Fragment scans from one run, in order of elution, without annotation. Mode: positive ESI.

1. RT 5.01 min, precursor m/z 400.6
n	Product m/z	I(rel) (%)
1	89.1	28
2	103.1	24
3	261.4	27
4	289.4	28
5	303.4	32
6	303.4	33
7	307.4	32
8	307.4	26
9	321.4	50
10	321.5	45
11	331.4	34
12	335.4	14
13	339.4	50
14	349.4	48
15	349.5	73
16	353.4	22
17	367.5	100
18	367.5	83
19	385.5	62
20	385.5	48

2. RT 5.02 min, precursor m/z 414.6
n	Product m/z	I(rel) (%)
1	127.2	35
2	155.2	35
3	169.2	45
4	173.5	34
5	187.2	34
6	315.4	41
7	319.4	18
8	333.4	40
9	333.5	46
10	347.4	14
11	351.5	41
12	351.5	33
13	361.5	68
14	379.5	86
15	379.5	100
16	397.5	57
17	397.5	68
18	414.5	33
19	414.6	49
20	414.6	34
21	414.6	50

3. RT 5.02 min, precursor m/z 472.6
n	Product m/z	I(rel) (%)
1	359.4	15
2	359.5	29
3	373.5	13
4	373.5	31
5	377.5	14
6	391.5	24
7	391.5	47
8	401.5	41
9	405.5	14
10	409.6	24
11	419.5	32
12	419.5	66
13	419.6	26
14	420.5	17
15	423.5	15
16	437.5	50
17	437.6	100
18	437.6	35
19	438.5	26
20	438.6	31
21	455.6	24
22	455.6	58
23	455.7	17
24	472.6	30
25	472.7	27
26	472.7	31

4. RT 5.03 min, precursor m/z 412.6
n	Product m/z	I(rel) (%)
1	127.2	11
2	271.4	22
3	317.4	25
4	331.4	11
5	331.4	41
6	349.5	41
7	359.4	11
8	359.5	46
9	359.5	29
10	377.5	100
11	377.5	30
12	378.5	22
13	394.5	35
14	395.5	89
15	396.5	25
16	412.5	27
17	412.6	79
18	412.6	96
19	412.6	29

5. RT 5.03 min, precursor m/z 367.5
n	Product m/z	I(rel) (%)
1	233.4	21
2	260.5	4
3	290.4	3
4	304.4	3
5	327.4	4
6	333.5	4
7	335.5	5
8	336.4	3
9	349.5	5
10	349.5	3
11	350.5	6
12	350.5	4
13	350.6	13
14	351.5	4
15	367.5	12
16	367.6	100
17	367.6	4

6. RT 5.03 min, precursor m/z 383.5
n	Product m/z	I(rel) (%)
1	139.2	14
2	215.3	19
3	303.4	24
4	306.4	21
5	321.5	21
6	331.4	29
7	348.5	20
8	349.4	19
9	349.5	57
10	351.5	27
11	365.5	24
12	366.5	43
13	366.5	24
14	367.5	53
15	383.5	43
16	383.6	100
17	383.6	40
18	383.7	25

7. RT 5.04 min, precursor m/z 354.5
n	Product m/z	I(rel) (%)
1	152.3	10
2	173.5	6
3	189.3	5
4	273.4	6
5	276.4	5
6	319.4	9
7	323.4	6
8	336.4	5
9	336.5	8
10	336.6	38
11	337.5	8
12	338.5	7
13	354.5	5
14	354.5	17
15	354.5	46
16	354.6	100

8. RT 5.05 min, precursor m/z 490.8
n	Product m/z	I(rel) (%)
1	89.1	43
2	133.2	36
3	173.5	19
4	177.3	9
5	327.5	100
6	328.5	20
7	331.4	5
8	377.5	8
9	391.5	8
10	395.5	6
11	409.5	12
12	419.5	5
13	419.5	12
14	437.5	11
15	437.6	20
16	455.6	13
17	455.6	17
18	458.6	10
19	472.6	9
20	472.7	7
21	473.6	14
22	473.7	6
23	490.7	21
24	490.7	22
25	490.7	11
26	490.8	10

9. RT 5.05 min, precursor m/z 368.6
n	Product m/z	I(rel) (%)
1	173.5	10
2	204.4	22
3	260.5	18
4	287.4	9
5	327.4	9
6	333.5	14
7	350.5	13
8	350.6	62
9	351.5	13
10	351.5	10
11	351.6	11
12	352.5	10
13	368.5	18
14	368.5	21
15	368.6	29
16	368.6	28
17	368.6	100

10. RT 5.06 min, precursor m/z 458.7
n	Product m/z	I(rel) (%)
1	317.4	23
2	359.5	32
3	373.5	14
4	377.5	45
5	387.5	26
6	391.5	24
7	395.5	40
8	405.5	61
9	405.6	48
10	409.5	23
11	423.5	17
12	423.5	100
13	423.6	53
14	424.6	38
15	441.5	11
16	441.6	52
17	441.6	25
18	442.6	25
19	458.6	66
20	458.7	38

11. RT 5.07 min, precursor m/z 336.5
n	Product m/z	I(rel) (%)
1	120.2	3
2	173.5	3
3	259.4	3
4	268.3	1
5	277.4	5
6	292.4	3
7	305.4	8
8	305.5	5
9	318.4	4
10	318.5	5
11	319.4	8
12	319.5	3
13	336.4	5
14	336.5	13
15	336.5	3
16	336.5	21
17	336.5	100

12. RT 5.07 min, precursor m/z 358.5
n	Product m/z	I(rel) (%)
1	93.2	11
2	217.3	7
3	249.4	7
4	259.4	8
5	263.4	7
6	277.4	11
7	295.4	15
8	305.4	11
9	305.4	8
10	323.4	28
11	323.5	10
12	341.5	16
13	358.5	11
14	358.5	9
15	358.6	100
16	358.6	12

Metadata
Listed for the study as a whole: Synechococcus, environmental samples
Instrument: Orbitrap ID-X
Extract: PPL solid-phase extraction
Method: Orbitrap ID-X, positive mode, MS2
Title: DOM Interlab-LCMS 2021 - lab13
Accession: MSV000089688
